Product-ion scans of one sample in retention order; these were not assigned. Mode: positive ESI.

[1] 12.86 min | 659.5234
134.850:14
419.254:14
421.273:24
523.465:20
627.433:14
655.510:23
656.465:36
656.526:98
657.524:578
659.527:999

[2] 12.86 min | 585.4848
268.337:47
289.208:44
480.941:46
484.358:44
529.445:52
582.356:50
582.449:120
582.499:46
583.468:413
585.482:999

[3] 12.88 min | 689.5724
215.146:66
273.235:59
398.178:56
547.442:83
655.497:59
685.562:56
686.532:156
687.438:80
687.545:293
689.563:999

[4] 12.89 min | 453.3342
164.106:24
187.037:239
188.041:46
205.044:54
209.014:25
220.177:42
303.267:22
386.847:23
428.856:29
453.333:999

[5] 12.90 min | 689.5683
101.097:64
117.088:65
175.136:59
223.132:60
381.174:58
627.429:72
686.455:72
687.433:94
687.546:388
689.567:999

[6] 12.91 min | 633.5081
235.133:37
493.387:44
527.483:74
543.475:49
545.498:65
612.502:55
619.531:46
630.507:151
631.514:203
633.507:999

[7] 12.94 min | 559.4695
83.085:33
149.140:45
383.302:46
445.399:39
538.520:69
556.470:45
556.530:111
557.447:135
557.525:67
559.466:999

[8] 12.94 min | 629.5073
82.099:57
421.363:57
583.391:63
609.480:53
610.487:50
626.415:62
626.483:410
627.391:80
627.492:999
629.507:921

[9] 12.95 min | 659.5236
111.083:16
330.248:23
447.379:23
448.385:23
459.345:18
519.415:24
655.530:24
656.527:110
657.539:426
659.523:999

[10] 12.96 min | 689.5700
164.007:63
489.427:85
545.452:50
662.443:50
685.544:60
686.475:75
686.542:239
687.433:111
687.547:541
689.564:999

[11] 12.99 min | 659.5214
223.168:17
236.142:21
342.859:18
347.258:17
359.254:24
487.404:35
517.381:19
656.531:67
657.536:527
659.521:999

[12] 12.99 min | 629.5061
487.311:39
525.853:40
545.860:36
609.474:38
611.500:95
612.501:106
625.938:36
626.474:164
627.493:925
629.506:999

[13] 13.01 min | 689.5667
87.045:40
329.240:39
621.460:36
624.062:40
685.583:36
686.536:188
687.433:40
687.539:299
688.006:36
689.567:999

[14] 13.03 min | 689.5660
157.104:37
232.162:31
366.002:30
388.941:36
493.652:31
686.402:32
686.453:63
686.541:135
687.556:228
689.571:999

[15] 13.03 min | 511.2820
81.069:95
142.938:999
236.230:89
264.266:99
492.471:95
493.479:146
508.530:127
508.568:223
509.586:95
511.280:671

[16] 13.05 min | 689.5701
101.095:51
391.165:41
415.934:41
685.543:41
686.484:80
686.536:127
686.595:78
687.476:62
687.556:194
689.564:999

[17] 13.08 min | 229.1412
119.981:58
163.960:87
184.082:68
184.895:152
190.907:42
229.143:999

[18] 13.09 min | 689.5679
101.068:64
330.254:44
499.492:34
686.471:53
686.538:140
686.583:81
686.778:42
687.396:73
687.559:265
689.569:999

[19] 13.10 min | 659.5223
308.262:37
354.256:18
414.311:23
622.433:20
638.524:23
639.525:23
655.516:27
656.523:138
657.542:434
659.525:999

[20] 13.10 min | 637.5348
121.102:113
527.480:410
528.486:195
545.490:458
546.495:162
547.496:129
619.518:168
634.147:142
634.513:587
635.509:999

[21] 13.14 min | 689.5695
101.069:111
409.257:43
409.952:48
415.934:37
685.555:56
686.458:42
686.538:270
687.413:53
687.540:320
689.569:999

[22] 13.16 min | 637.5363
328.243:184
527.481:503
528.472:297
545.492:358
546.491:316
634.513:802
635.150:180
635.405:258
635.446:290
635.504:999

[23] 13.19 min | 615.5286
138.138:38
223.130:113
240.167:44
247.834:53
263.160:44
356.205:39
369.354:38
470.824:39
613.512:519
615.530:999

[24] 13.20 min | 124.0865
83.065:28
124.086:999

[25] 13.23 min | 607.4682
185.132:88
279.228:88
327.299:85
330.249:154
554.371:101
587.497:140
589.514:103
605.447:138
605.506:175
607.474:999

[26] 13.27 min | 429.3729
95.085:132
123.114:116
147.116:112
165.093:333
172.090:128
303.232:135
331.274:112
374.236:128
427.310:116
429.369:999

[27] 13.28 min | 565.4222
173.093:188
258.163:208
264.270:201
265.255:236
330.255:172
331.259:154
405.370:280
544.504:179
562.494:196
565.428:999

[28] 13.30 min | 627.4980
254.178:50
307.267:39
589.515:44
611.499:80
613.516:109
624.423:57
625.403:44
625.432:44
625.485:162
627.493:999

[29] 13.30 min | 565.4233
173.093:105
258.155:169
264.269:149
265.254:144
330.248:126
405.372:110
545.498:89
547.510:152
562.490:94
565.428:999

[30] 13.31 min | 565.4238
173.093:205
258.157:116
259.158:66
264.270:95
282.281:70
310.313:106
330.248:109
405.373:99
563.444:124
565.424:999

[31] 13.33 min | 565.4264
258.158:166
264.266:76
265.257:64
282.280:100
310.312:88
330.252:135
331.263:55
562.490:70
563.425:70
565.422:999

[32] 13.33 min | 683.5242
118.085:54
136.118:40
395.252:37
545.371:46
583.232:41
680.486:128
680.555:40
681.510:139
681.549:93
683.518:999

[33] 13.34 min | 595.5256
142.938:309
313.277:801
314.281:644
339.288:916
340.287:327
511.278:419
574.523:553
577.527:580
593.490:999
595.532:576

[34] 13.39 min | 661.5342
223.133:31
307.270:36
523.465:28
569.504:42
657.544:31
658.518:134
658.548:170
659.467:99
659.533:999
661.535:892

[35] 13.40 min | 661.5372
101.069:34
263.153:24
396.233:26
519.406:37
520.406:47
619.422:22
642.591:21
658.551:207
659.553:999
661.533:780

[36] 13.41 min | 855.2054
299.066:50
355.075:72
371.108:75
629.516:52
684.522:47
851.667:70
851.725:62
852.576:48
853.623:71
855.208:999

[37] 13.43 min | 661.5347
101.072:62
223.131:48
263.159:42
307.952:34
519.397:44
592.529:42
658.546:177
659.405:36
659.554:999
661.534:632

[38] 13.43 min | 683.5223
101.065:27
107.995:28
213.215:27
217.079:30
401.665:31
545.431:28
680.461:76
680.528:59
681.523:79
683.519:999

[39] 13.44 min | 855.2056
101.068:120
115.074:190
125.094:91
217.081:117
438.278:120
851.555:94
851.638:134
851.671:96
852.624:138
855.203:999

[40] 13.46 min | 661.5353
101.069:32
321.206:35
592.524:33
594.530:34
619.416:34
658.456:55
658.549:232
659.419:40
659.548:900
661.535:999

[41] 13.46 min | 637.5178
330.249:158
463.409:162
619.511:72
634.434:75
634.486:120
635.142:72
635.410:87
635.457:160
635.516:999
637.522:533

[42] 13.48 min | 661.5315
396.231:35
489.436:73
592.528:38
604.426:35
657.528:70
657.802:35
658.547:233
659.421:82
659.553:999
661.531:799

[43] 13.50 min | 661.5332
223.130:60
300.207:43
463.416:48
489.426:39
495.148:40
571.492:46
591.500:42
658.526:344
659.554:760
661.534:999

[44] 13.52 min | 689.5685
175.132:60
223.127:62
265.166:79
380.202:62
590.412:63
685.564:73
686.540:274
687.436:62
687.548:947
689.566:999

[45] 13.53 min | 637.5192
273.185:18
330.254:250
331.255:65
501.512:18
634.499:32
635.147:61
635.409:21
635.444:25
635.518:209
637.516:999

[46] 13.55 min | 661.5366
251.131:34
324.213:28
331.250:31
334.301:27
401.255:27
628.072:33
658.548:111
659.442:55
659.546:638
661.540:999

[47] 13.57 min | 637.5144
273.181:17
309.271:13
330.253:263
331.258:54
463.411:11
622.544:12
622.666:15
634.488:42
635.510:156
637.514:999

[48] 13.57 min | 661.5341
195.101:45
319.711:37
330.245:47
551.337:41
556.691:34
622.687:44
658.502:59
658.548:209
659.550:747
661.535:999

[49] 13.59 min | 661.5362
101.072:46
174.135:32
307.277:33
493.315:34
658.507:168
658.546:287
658.619:40
659.519:514
659.558:639
661.537:999

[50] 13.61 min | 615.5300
189.160:74
207.176:72
306.871:80
307.699:74
344.908:89
363.320:99
612.457:163
612.505:264
613.519:638
615.529:999

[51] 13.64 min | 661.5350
101.074:27
330.264:33
337.178:26
396.216:27
629.555:26
642.550:31
657.531:41
658.543:206
659.535:607
661.533:999

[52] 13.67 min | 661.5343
121.098:57
223.126:47
337.176:61
571.508:49
657.535:97
658.503:115
658.540:244
659.388:81
659.520:956
661.544:999

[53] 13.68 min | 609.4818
225.147:53
263.162:130
282.310:115
292.281:53
330.250:122
370.226:54
511.398:49
606.449:98
607.462:301
609.481:999

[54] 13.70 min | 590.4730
95.084:31
145.099:36
173.128:27
348.252:29
523.441:31
573.520:79
574.532:52
587.496:519
588.503:385
590.469:999

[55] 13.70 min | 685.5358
101.070:99
144.933:33
215.164:34
223.128:35
285.246:33
299.256:32
454.436:34
683.420:34
683.527:220
685.539:999

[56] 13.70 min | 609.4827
235.158:65
330.246:66
331.260:57
370.234:75
520.576:81
521.607:50
606.449:99
607.465:345
607.525:78
609.481:999

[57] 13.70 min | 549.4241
142.936:212
242.164:630
260.171:171
329.244:999
330.253:958
331.254:527
332.260:222
493.366:209
546.366:147
549.430:794

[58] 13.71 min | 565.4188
282.280:113
300.297:126
310.302:159
326.271:164
344.275:175
509.354:185
545.493:113
562.524:100
563.430:252
565.416:999

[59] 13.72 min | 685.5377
101.070:48
117.089:29
263.164:61
285.242:28
396.925:30
487.334:30
554.877:26
664.627:26
683.534:159
685.534:999

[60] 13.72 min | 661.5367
101.069:96
153.090:70
279.235:70
337.174:79
657.520:64
658.479:158
658.539:318
659.219:66
659.529:835
661.531:999

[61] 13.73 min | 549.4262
242.166:401
260.172:106
329.243:779
330.187:99
330.249:999
331.259:426
332.262:122
493.360:417
547.403:153
549.422:467

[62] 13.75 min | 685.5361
101.069:50
129.061:24
179.105:25
263.158:30
380.196:25
525.335:24
532.704:24
683.523:162
683.645:26
685.535:999

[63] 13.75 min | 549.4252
142.942:338
242.159:409
260.171:150
329.241:725
330.247:778
331.257:999
493.366:458
511.277:165
529.488:184
549.425:304

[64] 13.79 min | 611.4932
283.314:55
330.252:93
511.412:54
608.406:181
608.475:85
608.670:94
609.364:46
609.479:754
609.693:76
611.499:999

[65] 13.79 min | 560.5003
243.214:25
264.275:24
273.186:30
282.277:23
289.252:30
305.250:41
310.314:28
440.999:34
542.415:24
560.499:999

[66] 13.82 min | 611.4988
263.158:99
283.318:36
345.745:33
370.236:48
471.375:33
608.469:97
608.670:104
609.344:37
609.483:549
611.496:999

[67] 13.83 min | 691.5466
101.069:42
310.208:38
373.413:41
583.376:37
637.522:45
687.552:59
688.543:157
689.398:37
689.567:331
691.549:999

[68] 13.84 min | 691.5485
309.001:49
410.236:44
467.808:38
621.413:56
631.473:46
686.361:43
688.467:42
688.555:200
689.567:434
691.551:999

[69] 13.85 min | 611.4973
282.315:49
330.249:44
353.305:57
370.255:49
608.418:57
608.468:64
608.667:242
609.482:684
609.684:58
611.498:999

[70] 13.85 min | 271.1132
124.082:100
134.012:70
149.069:70
173.068:122
271.114:999

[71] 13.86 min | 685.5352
117.089:25
263.165:27
537.450:20
615.477:20
622.402:21
682.545:41
682.633:47
683.518:70
683.556:72
685.536:999

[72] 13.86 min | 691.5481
101.069:97
279.267:35
380.240:37
560.507:46
647.750:41
687.572:42
688.484:48
688.548:125
689.565:391
691.547:999

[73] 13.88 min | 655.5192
137.100:74
245.233:77
348.259:86
586.522:146
587.524:83
589.445:79
651.686:74
652.205:85
653.504:842
655.525:999

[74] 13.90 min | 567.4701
258.153:54
264.265:96
265.284:54
282.277:78
310.326:42
352.808:47
531.504:43
546.520:171
565.421:169
567.470:999

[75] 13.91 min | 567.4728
137.130:41
264.269:81
265.270:36
329.251:39
533.477:45
546.512:48
564.448:63
565.425:259
565.538:81
567.476:999

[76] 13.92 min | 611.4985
282.313:100
283.319:73
330.260:85
331.259:54
608.464:129
608.664:183
609.409:70
609.480:820
609.680:148
611.499:999

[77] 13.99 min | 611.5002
97.065:69
216.781:73
282.318:216
538.585:165
608.467:89
608.674:274
609.418:69
609.482:999
609.669:287
611.498:866

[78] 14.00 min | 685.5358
205.085:30
319.213:37
380.745:29
615.875:43
676.461:30
682.383:32
682.545:47
683.504:146
683.555:103
685.539:999

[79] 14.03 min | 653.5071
178.101:127
426.520:86
529.505:116
589.460:241
650.386:94
651.444:263
651.516:119
651.674:89
651.944:205
653.516:999

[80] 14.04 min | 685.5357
303.194:34
309.277:48
359.218:33
616.537:34
619.514:87
682.476:46
682.548:103
683.515:125
683.544:143
685.535:999

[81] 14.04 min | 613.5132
217.079:42
219.210:47
293.191:51
333.275:42
356.271:43
429.278:49
610.475:181
610.661:57
611.501:999
613.517:936

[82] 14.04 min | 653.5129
193.121:101
236.139:122
346.256:158
589.453:161
650.554:137
651.402:116
651.451:453
651.690:116
651.930:230
653.506:999

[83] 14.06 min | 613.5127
104.960:32
163.159:37
164.917:32
217.081:34
380.076:39
382.969:34
594.440:47
610.486:179
611.501:579
613.516:999

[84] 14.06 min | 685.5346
166.125:60
176.138:63
214.251:55
305.872:57
354.938:70
445.362:63
619.521:130
620.516:82
683.537:121
685.539:999

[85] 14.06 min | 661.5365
226.947:49
304.269:49
384.190:54
529.342:51
558.812:51
571.531:60
589.449:41
658.540:168
659.560:359
661.538:999

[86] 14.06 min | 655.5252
279.240:104
589.452:161
611.529:99
651.937:164
652.210:152
652.359:104
652.441:181
653.510:979
653.675:130
655.518:999

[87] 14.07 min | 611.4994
282.317:67
471.384:51
520.586:73
573.365:52
608.467:71
608.505:77
608.671:206
609.483:416
609.656:88
611.498:999

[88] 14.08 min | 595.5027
90.978:45
109.097:62
142.941:52
155.105:47
158.910:56
267.066:47
293.278:47
309.320:54
593.485:119
595.508:999

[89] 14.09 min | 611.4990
282.316:136
283.323:88
285.108:41
370.206:43
520.582:54
608.671:114
609.427:53
609.477:649
609.680:61
611.496:999

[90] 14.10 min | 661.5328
101.070:58
151.077:50
174.988:45
237.148:45
263.157:53
330.249:52
561.438:46
658.554:86
659.556:331
661.538:999

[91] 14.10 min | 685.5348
100.087:64
233.169:77
239.181:64
377.242:72
427.969:62
619.539:99
657.364:66
682.557:94
683.557:198
685.536:999

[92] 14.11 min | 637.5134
273.180:18
330.253:121
331.254:21
379.196:17
525.772:15
634.475:69
634.549:16
635.431:32
635.498:194
637.514:999

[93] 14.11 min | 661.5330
214.173:49
223.130:62
235.168:45
356.269:64
492.172:53
595.504:57
658.542:129
659.457:51
659.553:437
661.539:999

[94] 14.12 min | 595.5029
193.081:79
226.943:145
313.180:117
359.095:79
559.376:89
592.471:76
592.993:82
593.460:190
593.490:297
595.503:999

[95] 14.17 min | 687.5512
142.941:52
322.218:70
325.221:52
379.183:52
487.407:85
621.399:64
621.543:54
684.554:70
685.538:661
687.548:999

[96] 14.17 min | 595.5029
111.091:81
190.018:72
233.215:74
294.939:74
311.301:83
328.296:92
592.479:126
593.443:70
593.490:388
595.505:999

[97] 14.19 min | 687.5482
101.070:55
164.010:49
293.203:74
473.995:47
487.403:51
619.540:68
633.482:45
684.556:130
685.544:494
687.554:999

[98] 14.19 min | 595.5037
226.952:87
313.265:75
320.855:62
513.289:60
539.506:58
592.485:182
593.388:132
593.495:87
593.541:68
595.505:999

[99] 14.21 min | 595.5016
116.106:44
160.943:52
178.167:53
448.980:56
511.284:53
511.925:47
592.466:88
592.805:43
593.484:145
595.508:999

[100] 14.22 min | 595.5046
362.933:38
375.334:33
430.933:41
529.490:61
539.510:38
553.476:33
574.523:65
592.477:124
593.491:45
595.503:999

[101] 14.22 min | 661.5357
162.117:82
301.222:50
418.984:53
591.472:180
595.499:67
622.438:67
658.543:215
659.457:136
659.530:215
661.538:999

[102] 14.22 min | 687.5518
101.069:34
142.934:32
223.137:31
330.258:34
352.226:31
593.493:52
651.958:32
684.506:42
685.536:197
687.555:999

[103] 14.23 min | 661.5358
101.069:64
590.469:40
595.531:42
645.558:37
658.459:51
658.495:43
658.552:158
659.497:165
659.554:266
661.537:999

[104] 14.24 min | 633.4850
216.112:71
226.941:81
226.960:73
328.236:99
330.258:239
362.251:88
630.513:114
631.452:154
631.525:207
633.483:999

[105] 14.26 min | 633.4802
161.095:77
326.212:83
330.252:228
359.342:79
565.450:126
608.319:87
630.492:91
631.457:228
631.522:106
633.486:999

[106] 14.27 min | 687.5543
101.070:56
133.974:35
271.227:29
487.413:33
619.527:29
643.412:33
666.618:49
684.552:54
685.535:224
687.554:999

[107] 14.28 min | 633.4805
293.186:61
301.055:63
330.257:93
565.462:102
566.443:93
630.522:156
631.440:121
631.481:126
631.553:89
633.485:999

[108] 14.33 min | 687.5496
101.068:42
263.162:43
322.217:27
368.265:29
467.314:34
482.209:31
683.572:31
684.552:72
685.534:183
687.552:999

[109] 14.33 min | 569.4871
163.002:105
226.948:87
353.902:108
521.507:87
566.455:412
566.647:129
567.436:111
567.478:656
567.632:96
569.492:999

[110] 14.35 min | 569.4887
137.128:67
219.027:72
226.951:74
254.293:60
434.919:65
478.540:74
566.461:150
566.555:72
567.447:226
569.485:999

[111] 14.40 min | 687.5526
101.067:42
223.127:29
306.207:25
447.380:40
585.588:27
620.536:28
684.588:30
685.485:41
685.542:97
687.555:999

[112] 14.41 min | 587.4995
131.088:79
226.952:84
238.108:61
263.161:94
378.724:71
447.368:86
571.504:100
584.550:73
585.484:249
587.506:999

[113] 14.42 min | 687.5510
90.977:26
101.070:68
124.089:33
617.543:22
671.713:28
684.483:24
684.569:28
685.438:33
685.548:55
687.552:999

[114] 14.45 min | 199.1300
121.103:84
144.076:100
156.112:68
158.014:127
199.130:999

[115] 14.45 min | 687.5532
101.072:44
311.018:27
590.418:28
611.427:26
619.537:25
661.956:25
684.560:30
685.435:31
685.533:92
687.552:999

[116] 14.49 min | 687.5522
99.079:50
101.070:137
232.146:47
359.271:39
683.035:46
684.542:46
685.431:47
685.533:114
685.958:38
687.551:999

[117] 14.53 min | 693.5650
101.072:51
353.266:40
395.921:34
633.491:25
683.052:34
689.544:37
690.563:93
691.482:26
691.581:58
693.563:999

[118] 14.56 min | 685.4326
99.078:25
101.072:55
184.893:37
193.035:26
438.766:30
525.354:32
594.329:27
615.523:35
683.562:70
685.434:999

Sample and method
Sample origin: Mus musculus
Mass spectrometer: maXis
Preparation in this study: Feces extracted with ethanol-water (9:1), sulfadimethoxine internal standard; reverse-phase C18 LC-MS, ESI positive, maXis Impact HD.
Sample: extract: ethanol-water (9:1); genotype: Cd8a knockout; antibiotics: none; strain: FVB; time: 4 months; health: FVB NASH driven HCC, CD8ko; material: feces; method: reverse phase C18, ESI positive, maXis Impact HD; treatment: high-fat diet
Title: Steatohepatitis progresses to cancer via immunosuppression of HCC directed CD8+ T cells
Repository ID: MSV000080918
